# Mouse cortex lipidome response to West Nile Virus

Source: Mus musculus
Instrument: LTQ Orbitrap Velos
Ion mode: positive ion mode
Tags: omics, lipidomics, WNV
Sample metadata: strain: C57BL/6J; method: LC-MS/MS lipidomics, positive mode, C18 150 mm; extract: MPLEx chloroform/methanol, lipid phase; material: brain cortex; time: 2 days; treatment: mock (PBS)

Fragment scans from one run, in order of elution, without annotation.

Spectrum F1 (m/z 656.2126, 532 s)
Ion m/z	Rel. Int.
211.066	18
294.221	18
317.090	19
335.142	20
342.318	20
377.457	24
471.496	32
519.353	17
531.433	17
570.863	31
571.924	20
575.222	29
594.223	35
597.410	18
611.362	100
638.220	50
639.262	38
648.060	29

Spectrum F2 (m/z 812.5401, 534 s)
Ion m/z	Rel. Int.
189.992	2
207.950	85
335.350	2
454.241	8
528.489	5
546.496	2
548.429	3
605.596	75
627.603	75
645.555	5
714.670	55
725.596	100
740.940	2
753.483	3
768.191	3
775.039	3
776.598	2
795.068	5

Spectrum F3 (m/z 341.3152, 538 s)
Ion m/z	Rel. Int.
109.119	9
194.142	9
203.007	10
233.181	11
258.018	64
259.082	23
269.209	10
285.178	12
296.289	20
297.084	10
305.200	18
306.042	8
309.163	39
316.118	8
323.262	100
324.219	31
325.041	29
325.977	15

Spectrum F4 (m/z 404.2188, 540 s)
Ion m/z	Rel. Int.
206.068	5
231.192	3
265.331	4
299.286	3
318.938	6
321.248	33
321.998	4
341.325	18
345.147	5
351.394	4
359.129	16
359.980	7
369.352	3
376.351	5
385.477	11
386.349	19
387.289	100
387.894	4

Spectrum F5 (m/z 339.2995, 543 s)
Ion m/z	Rel. Int.
199.031	23
202.174	12
204.104	16
237.180	26
253.167	13
253.997	27
255.988	22
259.096	12
267.154	19
276.296	18
293.124	20
294.225	33
295.136	12
304.221	44
307.194	25
309.788	14
321.132	100
322.125	33

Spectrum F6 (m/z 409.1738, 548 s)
Ion m/z	Rel. Int.
171.169	5
219.191	5
231.250	9
241.168	5
251.174	6
255.236	14
293.256	8
328.290	8
339.242	6
348.892	10
350.897	9
356.295	6
359.150	7
363.199	17
364.403	13
367.349	7
391.292	100
392.363	70

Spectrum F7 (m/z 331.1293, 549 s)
Ion m/z	Rel. Int.
83.098	8
101.097	5
149.150	3
174.954	66
176.911	3
181.073	11
227.124	12
231.040	46
248.830	2
253.027	18
254.969	6
275.080	100
276.034	3
286.025	12
295.135	2
301.282	3
313.194	17
314.366	5

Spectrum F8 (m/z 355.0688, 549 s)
Ion m/z	Rel. Int.
91.057	1
128.953	1
266.998	4
267.998	7
268.978	3
269.978	5
285.009	61
286.009	100
339.037	1
340.037	3
355.069	20

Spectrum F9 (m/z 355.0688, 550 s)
Ion m/z	Rel. Int.
223.050	1
255.175	2
266.970	57
267.990	100
269.007	8
270.067	5
276.286	2
281.286	2
285.120	4
286.066	4
296.086	2
299.191	1
300.178	1
310.255	4
337.282	2
338.305	5
339.274	2
340.247	8

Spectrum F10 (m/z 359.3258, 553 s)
Ion m/z	Rel. Int.
128.953	100
140.026	14
206.072	34
208.072	11
213.982	12
261.222	16
274.908	12
276.117	20
276.129	18
278.245	22
279.231	53
287.006	46
288.006	19
289.003	66
291.244	20
328.225	12
341.147	11
343.172	17

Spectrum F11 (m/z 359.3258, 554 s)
Ion m/z	Rel. Int.
156.050	2
179.109	1
269.065	1
271.072	3
278.244	4
296.307	27
297.123	1
299.223	2
313.235	4
314.237	100
315.084	2
327.219	3
341.266	12
342.229	4

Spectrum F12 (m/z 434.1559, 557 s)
Ion m/z	Rel. Int.
216.126	11
223.017	6
224.099	8
244.925	11
279.057	8
280.100	33
320.929	27
321.942	39
322.918	16
324.070	5
336.172	7
377.129	25
378.050	100
380.375	5
388.267	11
389.237	70
398.283	16
416.422	7

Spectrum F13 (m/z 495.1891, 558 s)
Ion m/z	Rel. Int.
313.138	2
329.172	2
345.126	2
369.116	12
409.046	2
410.096	4
412.447	1
432.159	2
435.239	2
437.381	2
439.139	100
440.099	2
449.361	4
450.551	7
453.878	2
477.318	8
478.392	2
489.213	2

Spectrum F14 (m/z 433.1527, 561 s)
Ion m/z	Rel. Int.
147.092	1
158.992	1
210.996	2
215.075	4
222.965	5
245.014	6
271.231	2
279.060	16
318.933	2
320.969	38
322.914	14
335.150	8
377.063	52
387.214	14
388.208	100
397.275	3
415.251	5

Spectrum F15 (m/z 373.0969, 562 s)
Ion m/z	Rel. Int.
128.953	4
140.026	3
143.028	3
170.098	3
187.096	8
206.072	11
268.995	7
270.976	4
283.047	3
285.009	23
286.009	13
287.006	80
290.130	13
301.057	3
317.120	3
355.193	4
356.177	16
357.066	100

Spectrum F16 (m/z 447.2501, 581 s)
Ion m/z	Rel. Int.
141.082	24
289.063	22
307.229	10
333.303	4
343.091	4
349.295	11
353.212	14
362.811	3
391.170	12
402.296	4
403.914	2
412.464	7
413.315	6
415.306	4
429.354	39
430.370	100
431.106	89
436.108	3

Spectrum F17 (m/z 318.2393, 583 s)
Ion m/z	Rel. Int.
146.152	1
188.233	1
192.086	1
195.228	1
209.113	4
216.089	1
218.102	1
220.159	1
237.281	1
244.980	1
260.161	2
272.341	5
273.170	7
290.319	2
298.323	1
300.222	21
301.271	8
318.235	100

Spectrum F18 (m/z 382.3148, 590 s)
Ion m/z	Rel. Int.
102.134	6
103.075	100
128.953	13
186.050	6
220.988	7
231.012	6
264.159	6
274.831	6
337.049	5
348.768	5
364.331	16
379.469	7

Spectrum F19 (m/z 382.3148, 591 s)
Ion m/z	Rel. Int.
103.079	100
174.965	75
215.217	3
220.215	3
221.166	2
226.227	2
270.007	6
297.918	5
302.239	2
317.699	3
319.229	3
324.155	3
337.277	52
338.057	2
341.057	3
350.209	4
364.188	30
365.200	9

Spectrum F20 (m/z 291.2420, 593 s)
Ion m/z	Rel. Int.
151.057	3
158.994	3
179.024	2
190.160	2
199.113	2
206.032	8
208.124	4
217.129	4
219.251	2
221.227	3
229.238	2
231.148	2
233.092	2
247.204	2
256.208	2
273.171	8
274.163	17
291.240	100

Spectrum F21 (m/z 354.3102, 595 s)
Ion m/z	Rel. Int.
103.040	100
175.061	79
266.978	87
268.995	2
285.045	6
291.361	2
309.253	4
319.323	2
337.203	44
339.092	6

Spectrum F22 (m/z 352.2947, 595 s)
Ion m/z	Rel. Int.
105.059	27
128.953	100
162.931	29
165.031	29
166.084	32
172.043	26
197.080	25
222.150	34
250.934	25
270.241	64
282.163	38
319.214	30
335.293	55

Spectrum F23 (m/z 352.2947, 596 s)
Ion m/z	Rel. Int.
113.081	11
151.920	12
164.963	19
208.045	17
241.939	12
263.894	12
271.201	26
275.043	28
278.238	14
289.229	53
291.139	20
292.247	22
294.249	60
306.362	24
317.393	20
320.370	13
334.234	70
335.374	100

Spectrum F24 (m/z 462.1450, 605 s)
Ion m/z	Rel. Int.
96.018	10
119.085	15
128.953	100
142.011	12
149.045	48
167.055	15
170.115	10
245.135	14
341.016	48
359.027	89
406.123	36
418.702	10

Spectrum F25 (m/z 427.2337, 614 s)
Ion m/z	Rel. Int.
101.066	1
110.984	3
129.077	19
141.145	2
267.780	2
269.136	100
287.168	31
315.298	3
342.255	1
382.305	2
391.169	1
409.216	6
410.280	3

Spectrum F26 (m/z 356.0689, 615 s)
Ion m/z	Rel. Int.
91.057	1
142.159	2
216.195	9
243.204	1
266.997	3
267.999	8
268.978	3
269.977	5
285.009	45
286.009	100
340.038	4
356.069	92

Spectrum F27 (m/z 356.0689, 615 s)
Ion m/z	Rel. Int.
212.084	2
213.209	2
216.219	2
255.159	4
256.102	2
266.964	49
267.944	100
268.914	7
270.071	4
271.334	2
284.958	4
286.061	5
310.292	2
311.192	9
327.329	5
338.243	8
339.207	6
340.062	13

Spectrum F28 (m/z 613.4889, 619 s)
Ion m/z	Rel. Int.
124.937	3
128.954	4
187.793	4
198.109	3
222.079	4
283.055	4
318.227	32
336.236	5
355.064	5
356.068	9
357.068	11
358.067	12
359.055	3
381.393	3
509.204	12
527.212	100
577.458	50
595.468	15

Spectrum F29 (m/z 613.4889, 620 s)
Ion m/z	Rel. Int.
201.098	5
280.999	4
355.077	9
356.075	30
357.118	40
358.107	38
509.170	12
515.405	5
527.248	58
538.079	5
555.399	7
568.410	14
577.573	74
579.983	7
584.299	7
595.512	100
596.271	20
599.460	4

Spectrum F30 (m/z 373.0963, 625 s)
Ion m/z	Rel. Int.
101.061	2
111.043	3
131.971	2
187.060	2
187.096	7
243.204	4
266.997	3
268.996	4
270.973	4
278.243	3
285.010	23
286.009	15
287.006	100
301.058	5
319.948	2
341.034	4
357.066	80
362.135	3

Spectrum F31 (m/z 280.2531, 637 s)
Ion m/z	Rel. Int.
129.146	1
138.067	1
142.021	1
151.169	2
164.118	2
165.109	2
170.189	2
179.099	2
184.238	1
196.148	2
210.198	2
221.181	2
224.115	4
243.264	3
244.274	1
245.174	35
262.191	10
263.189	100

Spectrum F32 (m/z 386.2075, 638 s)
Ion m/z	Rel. Int.
91.054	100
93.070	86
95.085	93
97.065	48
105.070	65
107.085	68
109.065	55
109.101	50
117.070	52
119.085	60
121.101	72
131.085	65
133.101	56
134.104	56
159.115	47
168.101	56
368.338	90
384.126	98

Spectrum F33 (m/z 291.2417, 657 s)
Ion m/z	Rel. Int.
137.071	2
151.098	5
164.177	2
179.011	2
205.967	4
208.116	2
217.159	2
221.168	4
229.156	2
231.067	2
233.143	2
235.075	2
255.221	2
256.180	2
273.217	15
274.227	63
275.098	2
291.239	100

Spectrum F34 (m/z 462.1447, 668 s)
Ion m/z	Rel. Int.
128.953	100
144.927	12
149.045	12
165.031	22
169.877	8
318.242	9
341.017	19
343.005	8
353.186	52
354.189	93
359.027	44
380.200	14
392.109	9
398.215	16
405.158	25
406.163	32
429.088	10
462.145	15

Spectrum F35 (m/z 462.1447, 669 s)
Ion m/z	Rel. Int.
308.219	2
318.247	6
332.198	2
353.298	13
354.121	8
374.152	2
380.199	2
399.298	3
405.174	14
406.255	12
416.765	3
417.489	3
418.151	3
430.366	2
443.525	5
444.222	18
445.123	100
446.075	2

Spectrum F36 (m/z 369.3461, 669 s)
Ion m/z	Rel. Int.
95.085	5
113.149	3
118.034	3
149.044	10
159.879	3
166.078	4
226.180	4
227.046	8
256.267	3
327.077	100
328.082	10
369.350	16

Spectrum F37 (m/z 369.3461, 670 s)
Ion m/z	Rel. Int.
227.087	31
240.171	10
243.203	10
257.217	12
269.161	11
278.205	31
281.146	37
283.123	11
287.000	9
295.228	17
296.319	13
309.336	14
311.307	26
313.154	69
324.277	44
327.196	100
351.222	91
352.121	26

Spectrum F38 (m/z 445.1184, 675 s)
Ion m/z	Rel. Int.
91.045	2
128.953	4
149.044	10
167.055	4
176.783	2
184.209	2
270.096	2
287.066	2
288.072	2
313.106	2
341.017	18
343.129	37
344.133	100
359.028	28
365.711	2
399.193	5
400.195	40
411.747	2

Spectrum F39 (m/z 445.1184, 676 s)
Ion m/z	Rel. Int.
325.372	1
341.057	5
343.207	1
344.258	3
357.426	2
386.956	1
393.229	1
399.243	16
400.170	100
401.205	1
427.328	7
429.049	94
430.131	1

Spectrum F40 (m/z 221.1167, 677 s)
Ion m/z	Rel. Int.
90.037	1
118.983	1
137.059	3
161.096	1
165.054	66
175.112	1
179.106	49
193.122	4
203.106	4
221.115	100

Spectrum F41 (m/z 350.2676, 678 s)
Ion m/z	Rel. Int.
95.061	5
109.101	5
113.960	6
121.021	5
121.887	5
128.953	13
175.015	9
176.018	6
243.210	7
260.321	7
261.220	10
270.774	6
279.230	12
294.035	17
295.031	16
333.061	5
333.279	13
350.265	100

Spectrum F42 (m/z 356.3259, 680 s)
Ion m/z	Rel. Int.
91.971	2
106.077	2
202.779	2
227.740	2
266.998	3
267.999	6
268.980	3
268.996	3
269.977	5
285.009	45
286.009	100
287.006	42
324.957	2
340.038	5

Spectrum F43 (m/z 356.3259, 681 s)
Ion m/z	Rel. Int.
165.090	4
250.267	4
255.263	8
266.976	37
268.001	88
268.944	100
271.053	11
277.222	7
282.153	6
286.012	7
286.963	5
298.134	4
311.214	35
321.152	5
324.251	6
338.257	11
339.296	8
340.109	7

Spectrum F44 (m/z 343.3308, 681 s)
Ion m/z	Rel. Int.
93.117	5
138.173	4
152.918	4
175.015	23
227.046	33
249.298	5
283.109	37
287.067	100

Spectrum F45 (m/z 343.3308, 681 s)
Ion m/z	Rel. Int.
119.061	2
175.019	2
231.136	2
243.130	1
279.223	2
280.197	100
281.300	1
283.051	2
287.004	24
295.122	1
298.355	7
325.268	18
326.204	3

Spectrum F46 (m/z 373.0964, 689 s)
Ion m/z	Rel. Int.
111.043	5
116.056	3
132.834	2
149.045	4
187.096	7
187.951	3
210.074	3
252.722	3
267.987	3
268.994	6
270.976	4
285.009	27
286.010	15
287.006	100
301.059	6
317.142	5
337.251	4
357.066	79

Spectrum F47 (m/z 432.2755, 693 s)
Ion m/z	Rel. Int.
139.960	5
169.977	2
206.079	9
210.165	6
223.078	3
227.181	7
229.199	7
318.900	3
319.865	5
320.911	14
321.928	12
322.958	7
332.188	2
344.002	2
349.199	39
387.215	5
414.186	8
415.229	100

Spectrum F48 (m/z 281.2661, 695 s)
Ion m/z	Rel. Int.
109.141	1
128.136	2
149.128	2
166.207	2
168.059	3
171.121	1
175.116	1
180.207	1
185.091	1
197.166	2
199.154	2
206.250	3
211.202	3
218.198	2
225.201	1
246.202	55
263.259	13
264.229	100

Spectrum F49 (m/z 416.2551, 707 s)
Ion m/z	Rel. Int.
128.953	1
151.111	1
175.015	12
231.078	8
233.083	2
234.087	3
259.072	7
315.134	100
371.197	14
398.228	2
399.227	1
416.252	5

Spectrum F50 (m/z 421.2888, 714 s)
Ion m/z	Rel. Int.
107.103	4
109.001	5
111.051	5
125.059	10
134.974	10
154.960	32
170.050	5
171.129	8
172.040	100
188.035	28
260.083	4
267.216	4
276.035	73
304.185	4
305.177	5
376.075	100
403.274	10
404.244	5

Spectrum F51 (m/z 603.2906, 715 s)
Ion m/z	Rel. Int.
155.079	4
189.089	4
203.162	7
245.262	3
259.212	3
269.186	64
287.183	69
299.130	3
317.101	22
319.286	4
335.054	10
343.311	3
361.262	100
441.282	16
465.047	3
585.317	60
586.310	4
594.271	4

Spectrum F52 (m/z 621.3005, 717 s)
Ion m/z	Rel. Int.
269.230	5
287.260	7
294.339	2
309.206	1
317.280	2
325.336	2
335.203	6
343.403	2
361.263	100
379.294	1
539.121	1
544.528	2
563.247	2
576.386	2
577.491	2
585.548	1
603.346	44
604.480	21

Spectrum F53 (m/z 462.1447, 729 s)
Ion m/z	Rel. Int.
128.953	28
135.165	13
148.025	23
149.044	38
156.830	13
164.920	50
166.008	12
166.035	16
191.128	12
197.139	13
282.703	13
285.009	12
324.988	12
341.018	61
359.027	100

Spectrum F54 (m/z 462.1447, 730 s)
Ion m/z	Rel. Int.
164.833	1
320.270	1
342.302	1
343.209	1
357.249	2
399.120	4
417.261	5
418.216	1
444.503	19
445.112	100
445.908	1
453.863	2

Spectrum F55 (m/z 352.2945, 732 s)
Ion m/z	Rel. Int.
121.076	6
128.953	20
193.063	12
194.067	30
219.904	6
242.253	5
260.080	7
270.242	11
277.085	18
278.089	100
322.076	6
331.759	6
334.192	15
335.257	7

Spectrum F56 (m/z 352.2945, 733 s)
Ion m/z	Rel. Int.
123.081	11
165.104	5
223.020	5
271.170	4
273.122	5
275.100	16
277.094	4
278.073	100
289.178	11
292.121	10
294.275	11
296.135	11
308.126	5
316.292	10
317.290	6
324.207	4
334.176	46
335.227	21

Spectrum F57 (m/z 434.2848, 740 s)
Ion m/z	Rel. Int.
98.008	1
98.984	100
128.953	2
134.125	1
171.149	4
208.953	9
210.949	25
212.947	7
229.843	1
245.008	1
322.914	4
417.486	1

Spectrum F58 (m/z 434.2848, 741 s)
Ion m/z	Rel. Int.
210.967	12
213.022	9
290.090	12
319.914	11
321.002	70
322.008	54
322.866	100
323.899	68
324.973	35
346.137	10
374.424	12
378.105	12
389.916	8
399.301	16
400.057	8
402.164	8
416.436	26
417.281	45

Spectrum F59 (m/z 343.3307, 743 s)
Ion m/z	Rel. Int.
122.993	24
142.876	26
183.107	23
228.281	25
245.295	21
263.238	41
304.015	30
309.905	25
325.211	100
326.984	52
341.224	70

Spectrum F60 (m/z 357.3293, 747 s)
Ion m/z	Rel. Int.
91.058	2
115.039	5
128.953	1
170.153	2
266.998	2
267.997	1
268.995	7
270.974	6
285.009	25
286.009	18
287.006	100
288.006	10
341.036	3
